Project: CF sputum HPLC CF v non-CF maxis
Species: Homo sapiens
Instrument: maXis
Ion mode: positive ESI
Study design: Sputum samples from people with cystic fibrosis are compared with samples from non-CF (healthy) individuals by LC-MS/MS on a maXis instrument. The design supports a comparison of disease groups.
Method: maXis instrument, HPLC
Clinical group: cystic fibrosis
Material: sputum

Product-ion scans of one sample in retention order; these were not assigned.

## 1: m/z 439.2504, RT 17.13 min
101.0711	14
103.0506	10
120.0795	20
121.0835	12
129.1046	19
136.0781	15
156.1001	9
165.0508	11
182.0821	9
201.1230	100
202.1279	12
229.1210	10
229.1544	15
267.1135	9

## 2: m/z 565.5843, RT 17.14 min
120.0797	18
136.0765	48
165.0549	59
171.1145	29
182.0806	87
183.0842	17
193.0966	22
201.1239	25
239.1029	100
240.1057	18
253.1183	26
254.1255	18
296.1986	50
314.2059	51

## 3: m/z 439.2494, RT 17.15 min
120.0814	27
130.0884	17
136.0777	22
147.1087	28
165.0559	20
166.0845	26
173.1286	24
201.1240	100
202.1269	15
229.1167	29
229.1500	43
375.2038	16
390.1773	17
407.2687	15

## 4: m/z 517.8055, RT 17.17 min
102.0546	32
120.0810	75
129.1026	29
132.1011	25
133.0858	36
143.1158	24
173.1266	51
177.1118	58
201.0859	76
201.1242	100
215.1427	24
221.1372	34
277.1186	26
503.3102	31

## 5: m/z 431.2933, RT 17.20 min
110.0730	14
120.0802	34
128.1063	11
129.1016	14
132.0810	12
136.0764	20
173.1281	100
174.1305	15
201.1232	31
207.1177	10
217.1337	15
231.1708	22
232.1734	13
333.1845	11

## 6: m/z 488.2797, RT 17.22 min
101.0703	19
120.0805	33
132.1017	20
197.1302	21
201.1217	100
203.1384	23
215.1361	17
229.1174	18
242.1498	50
243.1326	60
245.0762	19
284.1247	30
355.2785	14
468.3595	25

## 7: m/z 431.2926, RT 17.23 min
110.0748	18
112.0863	20
120.0811	21
129.1035	10
130.0763	10
136.0795	13
173.1279	100
174.1353	11
182.0782	10
201.1207	40
213.0962	10
216.1350	12
231.1680	11
286.1508	11

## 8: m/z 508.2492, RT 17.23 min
120.0805	63
136.0744	38
159.0924	40
160.0910	19
166.0878	18
184.0751	24
185.1657	21
201.1236	27
202.0810	86
230.0771	100
263.1390	25
279.1721	19
295.1060	19
315.1671	19

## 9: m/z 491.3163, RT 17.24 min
120.0790	26
201.1246	32
203.1389	75
217.0827	20
229.1192	21
242.1498	20
243.1357	18
256.1265	21
260.1598	35
284.1245	100
357.1773	19
397.2096	20
468.3634	20
486.2598	19

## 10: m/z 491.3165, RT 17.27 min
102.0559	21
155.0822	17
201.1223	12
203.1384	100
204.1419	26
215.1367	18
229.1210	16
243.1332	17
256.1279	12
260.1559	12
284.1238	61
285.1307	20
397.2048	15
486.2576	17

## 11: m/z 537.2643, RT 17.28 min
120.0805	100
121.0830	13
129.1020	16
132.1026	17
136.0748	13
195.0763	14
200.1366	13
213.0849	14
231.0974	42
232.1029	12
233.1657	16
241.0811	23
259.0929	33
279.1700	38

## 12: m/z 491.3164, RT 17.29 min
102.0549	33
120.0792	19
155.0827	24
189.0847	25
203.1390	100
204.1428	23
225.1239	24
256.1285	19
284.1256	89
285.1289	19
358.1631	18
397.2147	23
468.3639	31
486.2541	19

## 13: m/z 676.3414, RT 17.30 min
120.0808	10
157.1326	27
185.1279	44
202.0832	7
213.0855	9
230.0775	15
263.1392	100
264.1421	18
299.1714	13
378.1642	16
379.1674	8
397.1696	9
414.2008	37
492.2164	8

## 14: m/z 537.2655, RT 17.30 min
102.0558	12
103.0539	11
120.0801	100
129.0655	13
129.1021	21
136.0743	14
159.0941	12
187.1106	14
197.1307	15
231.0966	24
232.0960	13
243.1336	16
259.0929	26
279.1715	45

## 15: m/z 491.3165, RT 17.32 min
110.0665	17
155.0805	17
166.0856	20
201.1264	47
203.1396	100
225.0990	19
240.1694	19
256.1297	23
284.1238	70
372.1702	29
384.2705	17
397.2110	21
468.3647	19
486.2538	24

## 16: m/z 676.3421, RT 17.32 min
120.0815	12
157.1345	23
166.0858	5
185.1283	34
215.1416	7
230.0762	14
263.1397	100
264.1419	18
299.1729	9
378.1666	14
379.1734	7
397.1752	6
414.1989	26
463.2210	5

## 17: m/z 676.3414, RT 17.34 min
120.0826	8
157.1321	20
158.1327	7
185.1298	30
186.1301	7
213.0921	7
230.0777	10
263.1393	100
264.1425	17
299.1709	14
378.1667	18
397.1695	8
414.1976	30
415.2010	7

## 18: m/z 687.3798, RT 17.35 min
203.1387	29
244.0944	19
284.1578	25
286.1758	100
287.1839	18
299.1657	18
302.1700	23
327.1276	32
345.1391	20
372.1533	45
396.1942	19
401.2483	23
440.2107	36
485.2325	39

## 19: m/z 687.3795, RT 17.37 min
120.0794	39
129.1051	46
203.1023	33
229.1533	59
244.0921	36
284.1609	41
286.1764	100
302.1696	44
327.1331	34
345.1413	34
372.1515	74
401.2398	48
485.2365	42
486.2360	32

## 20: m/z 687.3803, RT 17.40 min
120.0807	25
197.1289	33
203.1021	41
229.1543	61
244.0908	29
284.1625	57
286.1765	100
302.1715	69
327.1317	33
328.1331	23
345.1384	26
373.2420	29
401.2333	37
485.2321	31

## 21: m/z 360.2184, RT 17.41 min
110.0693	8
120.0814	20
132.0831	10
138.0915	16
141.1035	32
142.0898	12
155.1157	10
156.1003	48
157.1078	12
183.1119	23
184.0968	32
199.1080	10
201.1237	100
202.1272	8

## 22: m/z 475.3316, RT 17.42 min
120.0801	100
129.1002	64
137.0749	32
155.0810	48
157.1348	39
185.1261	41
194.0987	36
201.1232	51
205.1055	38
214.0990	63
215.1334	93
217.1418	37
231.1659	43
234.1617	33

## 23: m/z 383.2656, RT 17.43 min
113.0597	14
115.0750	11
120.0778	10
128.1030	7
158.1562	13
187.1420	13
188.1471	14
228.1949	9
246.1692	7
300.2136	9
304.2107	100
304.7157	34
314.1438	9
332.2743	8

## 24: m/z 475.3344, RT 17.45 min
120.0824	72
132.1009	73
156.0779	57
173.0887	63
198.0825	53
201.1219	52
207.1157	67
214.1091	73
215.1409	100
217.1271	50
231.1114	62
270.1417	57
272.1714	58
328.2062	45

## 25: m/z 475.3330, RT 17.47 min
110.0679	36
119.0749	44
120.0797	100
132.1027	40
133.0901	43
155.0784	36
165.8945	36
201.1204	67
214.1055	56
223.0705	50
225.0612	38
243.1421	47
245.0119	35
386.2049	40

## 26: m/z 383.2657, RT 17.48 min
99.0794	4
113.0606	16
115.0766	16
120.0793	5
127.0743	5
128.1071	12
158.1533	7
187.1397	3
229.1149	3
246.1684	7
304.2123	100
304.7129	37
305.2136	6
318.2234	4

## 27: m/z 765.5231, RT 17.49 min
136.0781	13
155.0859	13
158.1535	17
173.0897	18
228.1935	13
247.1296	14
546.3610	100
547.3674	33
574.3942	14
607.4162	58
608.4147	26
704.4572	30
705.4542	29
706.4495	13

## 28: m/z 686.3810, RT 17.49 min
229.1545	100
230.1539	11
244.0937	31
310.1010	10
327.1300	77
328.1296	20
342.2392	18
345.1427	44
346.1417	12
357.1719	15
430.2291	13
440.2170	29
441.2144	13
458.2285	11

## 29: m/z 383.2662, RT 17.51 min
109.0676	3
110.0711	3
113.0589	9
115.0761	9
120.0818	5
125.0957	3
128.1075	8
158.1532	4
166.0840	2
246.1726	4
300.2161	3
304.2115	100
304.7127	38
305.2174	11

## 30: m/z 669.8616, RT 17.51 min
120.0807	100
121.0854	24
129.1032	13
166.0855	50
216.1430	17
227.1034	40
229.1523	19
313.1560	78
314.1552	39
355.2741	19
374.1624	16
457.2698	15
539.2561	24
540.2532	18

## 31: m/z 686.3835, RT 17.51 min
187.1058	13
229.1539	79
230.1605	18
231.1707	13
242.1480	14
243.1349	13
244.0942	49
317.1446	13
327.1288	100
328.1299	18
345.1404	68
440.2097	53
441.2136	14
458.2282	19

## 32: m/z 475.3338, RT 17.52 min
120.0803	100
129.1077	30
136.0789	31
172.1196	33
185.1657	31
197.1295	24
201.1218	68
207.0662	28
215.1364	73
229.1170	29
230.1542	19
243.1292	22
327.1193	20
378.9449	20

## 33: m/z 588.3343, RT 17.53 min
118.0861	12
120.0812	53
185.1321	12
215.1384	10
216.1414	11
233.1640	100
234.1675	11
261.1585	60
262.1617	12
390.2000	26
456.2437	9
460.2533	16
573.3328	18
574.3329	15

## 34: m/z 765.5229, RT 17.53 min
113.0609	15
116.1062	20
271.1566	15
343.1941	27
416.2976	22
434.3096	30
546.3640	88
547.3668	39
548.3653	17
591.4107	18
607.4133	66
608.4261	34
704.4540	100
705.4576	26

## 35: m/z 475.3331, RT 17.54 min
120.0802	12
129.1031	7
132.1015	10
159.0899	8
201.1239	10
210.1299	7
215.1378	17
219.1531	7
223.0643	5
229.1557	5
243.1309	6
287.1481	5
335.0706	5
475.3261	100

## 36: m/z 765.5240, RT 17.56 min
116.1059	20
136.0758	16
271.1570	10
416.2961	12
462.3084	11
546.3612	100
547.3668	37
548.3637	11
592.4005	12
607.4184	69
608.4235	17
704.4589	37
705.4614	26
706.4640	15

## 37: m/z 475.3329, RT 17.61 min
120.0803	23
129.1043	11
136.0749	23
141.1030	9
147.1135	8
159.0917	7
169.1329	8
185.1657	6
197.1249	9
215.1369	19
243.1305	12
253.1640	7
278.1574	11
475.3260	100

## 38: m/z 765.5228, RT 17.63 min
116.1065	15
401.3086	8
416.3015	9
434.3073	20
546.3631	100
547.3669	42
548.3713	16
592.4086	16
607.4183	73
608.4182	18
609.4266	13
704.4556	66
705.4614	23
765.5139	15

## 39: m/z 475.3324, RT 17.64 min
120.0803	68
129.1022	33
130.0869	47
136.0754	100
147.1141	51
173.1295	40
200.1423	43
215.1409	72
216.1421	33
225.1723	56
233.1680	41
243.1397	43
253.1650	55
254.1592	54

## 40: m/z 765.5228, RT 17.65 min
113.0580	13
120.0805	14
158.1536	14
271.1559	18
417.2991	16
434.3050	17
546.3632	100
547.3686	50
589.4057	22
607.4161	74
608.4152	43
609.4252	19
704.4595	76
705.4641	27

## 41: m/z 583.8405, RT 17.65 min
132.1024	21
183.0765	27
189.1235	48
200.1033	51
215.1381	100
299.1702	21
317.1818	31
325.1859	31
327.2018	22
343.2341	18
413.2149	40
453.2466	36
526.2986	27
527.3083	23

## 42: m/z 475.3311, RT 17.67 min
120.0807	8
130.0882	7
136.0758	15
147.1135	14
201.1223	7
215.1388	20
229.1213	9
229.1518	8
243.1340	9
251.1014	7
253.1647	16
278.1499	8
426.3177	8
475.3256	100

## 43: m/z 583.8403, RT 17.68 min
189.1233	51
200.1026	37
201.1086	16
212.1128	16
215.1385	100
229.1579	28
258.1380	17
300.1789	16
317.1899	19
327.2011	22
371.2270	44
413.2113	35
453.2512	22
526.2985	48

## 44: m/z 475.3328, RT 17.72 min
120.0798	52
129.1035	69
130.0876	31
132.1051	37
166.0848	38
169.1352	29
173.1288	42
200.1447	34
215.1378	55
228.1378	30
229.1562	39
237.1304	33
253.1645	100
436.1601	31

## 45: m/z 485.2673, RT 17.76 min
120.0814	91
121.0871	20
132.1028	32
133.1036	20
157.0606	15
189.1230	16
197.1273	100
201.1221	19
207.1166	18
215.1402	21
243.1331	68
244.1352	15
338.0923	28
347.1842	14

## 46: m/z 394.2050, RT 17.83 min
120.0825	58
141.1020	29
143.0858	9
149.0561	9
152.1045	9
155.1156	9
156.1018	35
163.0008	9
166.0871	14
167.0873	11
183.1108	17
199.0826	9
201.1237	100
233.1697	12

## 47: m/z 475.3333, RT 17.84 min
120.0791	99
127.0557	38
131.1193	63
146.1133	39
159.0914	100
200.1425	54
201.1223	68
207.0691	52
213.0800	52
215.1365	54
228.1277	46
229.1530	55
239.0150	41
247.1078	48

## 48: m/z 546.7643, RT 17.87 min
118.0866	12
120.0810	100
121.0846	20
129.1021	7
131.0813	10
159.0766	14
229.1531	24
263.1340	8
265.1545	46
266.1595	11
270.1300	12
349.1581	10
371.1546	13
442.1971	14

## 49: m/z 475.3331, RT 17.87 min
102.0553	54
110.0715	59
120.0825	100
132.0867	57
159.0900	54
169.1317	49
170.0638	69
201.1238	44
201.1500	40
215.1375	46
243.1454	61
269.1591	51
275.0986	49
441.2491	44

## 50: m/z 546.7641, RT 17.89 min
118.0858	17
120.0819	100
121.0842	11
131.0827	11
159.0720	11
159.0917	10
229.1521	24
263.1346	10
265.1543	64
270.1319	12
318.1830	13
396.1884	11
442.1859	13
493.2448	15

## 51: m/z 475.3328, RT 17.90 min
120.0815	53
129.1018	100
132.1003	49
136.0761	43
170.0592	86
185.0873	39
215.1369	48
229.1454	44
232.1688	46
244.1072	41
245.1866	37
263.1434	56
338.2333	37
343.6775	39

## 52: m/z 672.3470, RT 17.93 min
120.0798	31
166.0880	26
183.1485	40
205.0965	27
211.1440	53
251.1212	40
258.1129	31
267.1322	21
279.1183	48
318.1815	23
337.1517	36
408.1624	35
415.2320	100
416.2355	37

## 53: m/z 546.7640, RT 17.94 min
118.0871	19
120.0807	100
121.0843	13
131.0837	16
147.0505	11
159.0790	11
166.0842	15
203.0982	12
219.1136	14
229.1605	18
251.1224	13
265.1553	24
300.1333	15
332.2182	11

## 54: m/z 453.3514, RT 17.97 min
100.1120	40
173.1278	38
199.1802	25
209.1652	95
210.1496	100
212.1394	21
226.1904	53
227.1728	38
238.1187	26
255.1419	24
326.2756	40
327.2783	21
336.2280	37
435.3318	68

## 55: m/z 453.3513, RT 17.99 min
100.1125	29
120.0801	25
159.1121	15
173.1298	15
182.1549	21
209.1648	78
210.1484	100
211.1495	15
226.1923	30
227.1798	24
326.2827	34
335.2439	14
336.2281	26
435.3329	55

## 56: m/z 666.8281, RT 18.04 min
104.0520	60
106.0521	14
110.0711	19
120.0686	15
233.0955	14
251.1054	100
252.1125	17
253.0983	13
302.1631	14
421.2122	16
424.2388	11
456.7122	11
485.2363	14
541.7732	29

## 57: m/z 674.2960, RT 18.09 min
166.0850	35
231.0979	22
249.1227	18
251.1207	100
252.1247	18
267.1354	26
277.1160	26
279.1166	77
280.1169	14
360.1596	14
378.1648	28
396.1711	18
408.1606	34
509.2045	14

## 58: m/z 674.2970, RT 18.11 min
120.0808	31
166.0867	53
203.1041	18
231.0984	31
251.1208	100
252.1225	20
267.1328	24
277.1183	20
279.1152	88
360.1566	21
378.1672	21
396.1739	20
408.1563	48
409.1611	17

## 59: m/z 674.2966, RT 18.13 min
120.0824	24
166.0863	60
231.0970	25
249.1190	18
251.1209	100
252.1233	18
267.1351	35
277.1178	22
279.1162	91
280.1188	32
360.1548	27
378.1643	30
396.1782	20
408.1592	20

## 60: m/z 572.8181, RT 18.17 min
120.0836	16
159.0912	18
215.1389	15
216.1438	16
223.1040	31
229.1592	17
232.1703	16
251.1060	21
273.1337	60
274.1390	18
284.1006	17
301.1291	100
302.1333	22
414.2129	29

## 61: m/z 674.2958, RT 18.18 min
120.0815	41
159.0951	21
166.0852	67
206.1010	26
213.0871	21
251.1210	100
252.1239	29
267.1334	28
277.1181	20
279.1160	52
281.1078	21
378.1651	24
408.1595	21
431.2167	19

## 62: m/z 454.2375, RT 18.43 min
114.0562	10
120.0801	18
132.1035	11
166.0864	11
199.1799	58
200.1819	13
213.1590	13
227.1763	100
229.1555	13
230.0754	15
231.1709	66
277.1182	11
326.2464	17
340.2582	9

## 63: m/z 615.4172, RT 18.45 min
118.0876	16
120.0813	21
129.1022	100
132.0977	19
136.0767	21
159.0903	15
225.1251	60
242.1853	47
243.1325	72
260.1941	75
272.1717	18
315.1626	19
328.2238	20
373.2799	27

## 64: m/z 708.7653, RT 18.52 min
120.0654	100
129.1012	28
186.1248	35
219.1339	42
229.1170	32
229.1610	15
242.1850	34
274.1187	16
348.2315	13
404.2488	40
429.2679	17
517.3303	20
518.3265	21
583.3721	16

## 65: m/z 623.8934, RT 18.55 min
118.0874	17
120.0809	16
129.1009	16
132.1021	17
157.0945	11
173.1302	19
187.1441	100
188.1442	20
215.1407	46
216.1427	20
230.1271	11
243.1328	15
302.1682	23
322.1508	11

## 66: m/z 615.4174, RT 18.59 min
120.0795	22
129.1017	100
215.1398	20
225.1229	66
226.1250	17
242.1864	30
243.1323	87
243.1691	31
244.1351	15
260.1974	77
328.2292	21
356.2172	44
373.2804	17
615.4146	16

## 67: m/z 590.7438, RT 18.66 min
120.0802	34
136.0762	45
159.0874	11
165.0525	23
182.0822	76
193.0940	36
217.1388	12
229.1583	14
239.1029	100
240.1052	24
246.1221	20
274.1172	35
344.1384	12
386.1713	16

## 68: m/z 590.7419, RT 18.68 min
118.0864	12
120.0809	52
136.0768	43
165.0554	30
182.0809	99
183.0849	19
193.0941	36
215.1034	11
215.1367	17
239.1024	100
240.1066	11
246.1230	21
274.1176	45
386.1693	19

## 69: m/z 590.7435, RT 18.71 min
120.0806	44
132.0995	14
136.0750	73
165.0554	18
182.0806	95
183.0871	20
193.0956	22
229.1532	17
239.1016	100
240.1064	31
244.0883	17
246.1242	26
274.1220	35
386.1729	44

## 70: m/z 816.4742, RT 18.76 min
159.0918	37
272.1735	41
287.1737	27
315.1642	74
428.2500	100
429.2603	36
501.2498	45
517.2964	71
586.3345	42
596.3224	47
597.3193	37
614.3355	91
615.3326	28
727.4097	58

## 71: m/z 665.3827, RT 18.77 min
129.1055	14
136.0751	17
173.1286	100
174.1299	25
201.1244	52
202.1270	31
263.1295	13
288.1556	13
316.1639	12
428.2837	20
476.2128	15
504.2038	18
591.3389	11
663.3021	12

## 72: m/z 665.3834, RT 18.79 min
130.0832	8
136.0762	13
173.1288	100
201.1221	45
202.1249	18
207.1119	8
215.1402	11
263.1036	13
263.1359	11
267.1316	12
277.1611	10
332.1602	9
428.2893	11
504.2075	11

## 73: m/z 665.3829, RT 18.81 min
173.1280	100
201.1234	61
229.1197	12
263.1346	14
265.1252	14
267.1353	20
277.1564	16
288.1584	12
383.2256	15
403.1526	13
504.2051	36
591.3569	15
592.3459	13
651.2821	18

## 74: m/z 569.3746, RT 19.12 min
120.0824	11
129.1036	13
201.1272	17
215.1383	51
216.1441	13
229.1194	30
229.1553	100
230.1566	19
233.1627	13
242.1468	16
261.1598	21
342.2010	24
352.1736	16
440.3242	17

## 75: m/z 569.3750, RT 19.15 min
129.1045	9
201.1223	23
215.1378	30
229.1196	26
229.1538	100
230.1505	13
233.1635	12
242.1481	11
327.2282	9
340.2550	13
342.1965	9
440.3218	8
455.2991	9
470.2599	12

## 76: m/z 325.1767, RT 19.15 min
109.0442	100
116.0492	22
156.0805	20
177.1756	8
221.0659	10
223.0764	12
227.0729	16
234.0690	24
242.0986	9
246.0730	8
247.0807	23
262.1051	39
263.1043	14
263.8103	8

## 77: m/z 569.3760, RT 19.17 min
166.0883	12
201.1223	31
215.1387	33
225.1188	10
227.1736	19
229.1171	32
229.1536	100
230.1236	15
233.1639	16
242.1496	22
261.1562	13
272.1709	10
470.2592	18
555.3811	12

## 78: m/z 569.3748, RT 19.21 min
129.1003	10
130.1082	9
133.0880	9
166.0867	13
201.1216	11
215.1400	9
227.1759	10
229.1178	26
229.1554	100
230.1585	12
242.1496	10
342.1995	10
389.7767	10
470.2638	11

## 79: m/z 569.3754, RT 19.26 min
129.1012	10
201.1230	22
213.1623	8
227.1773	9
229.1218	20
229.1541	100
230.1179	8
231.1648	8
242.1490	20
342.2015	15
440.3193	15
456.3236	8
470.2640	9
555.3849	13

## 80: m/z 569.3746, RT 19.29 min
129.1022	11
185.1631	8
201.1218	31
229.1188	35
229.1544	100
230.1586	13
242.1492	17
340.2593	10
341.2609	8
342.2054	9
355.2320	9
440.3246	9
470.2659	9
555.3900	11

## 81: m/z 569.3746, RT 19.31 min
129.1019	11
199.1777	12
201.1253	19
227.1779	10
229.1190	29
229.1550	100
230.1583	24
242.1471	13
328.2275	11
342.2013	12
440.3213	11
456.3180	11
470.2593	9
555.4000	9

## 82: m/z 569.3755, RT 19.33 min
129.1017	8
201.1237	19
228.1731	7
229.1188	32
229.1540	100
230.1200	12
230.1575	30
242.1488	11
266.1179	7
328.2231	18
342.2037	10
352.1659	9
355.2406	8
470.2580	10

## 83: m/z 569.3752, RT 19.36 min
136.0811	6
201.1226	21
229.1175	25
229.1554	100
230.1587	18
242.1512	13
328.2276	8
342.2022	16
355.2350	6
359.2295	7
398.7670	6
456.3142	13
470.2587	6
555.3843	9

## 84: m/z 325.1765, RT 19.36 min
109.0449	100
110.0472	19
116.0496	25
123.0319	11
166.0654	21
221.0622	24
234.0709	26
235.0846	13
241.0788	14
242.0973	13
247.0796	28
248.0790	11
262.1025	52
307.1600	14

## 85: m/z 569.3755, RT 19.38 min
129.1021	6
131.1170	6
201.1236	33
229.1182	33
229.1545	100
230.1576	19
242.1506	16
327.2372	6
328.2245	16
335.1406	7
342.1997	17
440.3199	10
456.3188	12
555.3818	8

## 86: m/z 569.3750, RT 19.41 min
129.1019	9
201.1237	16
229.1184	31
229.1543	100
230.1589	8
242.1495	9
327.2404	4
328.2232	6
342.2019	11
440.3246	6
441.3253	4
456.3184	10
470.2617	5
555.3837	7

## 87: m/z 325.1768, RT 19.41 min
109.0448	100
110.0449	15
116.0473	20
121.0442	11
166.0658	22
221.0632	18
234.0703	31
235.0855	14
238.0687	14
240.0780	10
242.0994	22
247.0810	27
262.1039	53
263.1059	11

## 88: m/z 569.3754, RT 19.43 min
201.1231	20
217.1338	6
228.1670	6
229.1165	39
229.1546	100
230.1193	6
230.1568	14
242.1486	6
328.2228	6
342.2011	12
440.3206	8
455.3050	6
456.3130	15
470.2563	7

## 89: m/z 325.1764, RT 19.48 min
109.0448	100
110.0495	12
110.0718	12
116.0497	42
166.0634	36
167.0694	15
221.0614	23
234.0713	55
235.0788	12
238.0687	21
242.0916	22
247.0774	28
248.0798	16
262.1031	44

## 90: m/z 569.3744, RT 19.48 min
159.0922	17
197.1335	10
201.1216	16
217.1368	10
227.1762	11
229.1155	20
229.1545	100
230.1588	19
231.1647	11
242.1477	11
340.2603	22
342.2041	14
440.3273	11
456.3130	16

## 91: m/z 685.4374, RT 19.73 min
129.1055	8
183.1516	21
211.1449	18
213.0828	6
229.1533	100
230.1614	8
242.1542	6
247.1410	22
260.1420	6
344.1983	32
345.2096	7
429.2853	11
439.2938	18
457.2758	13
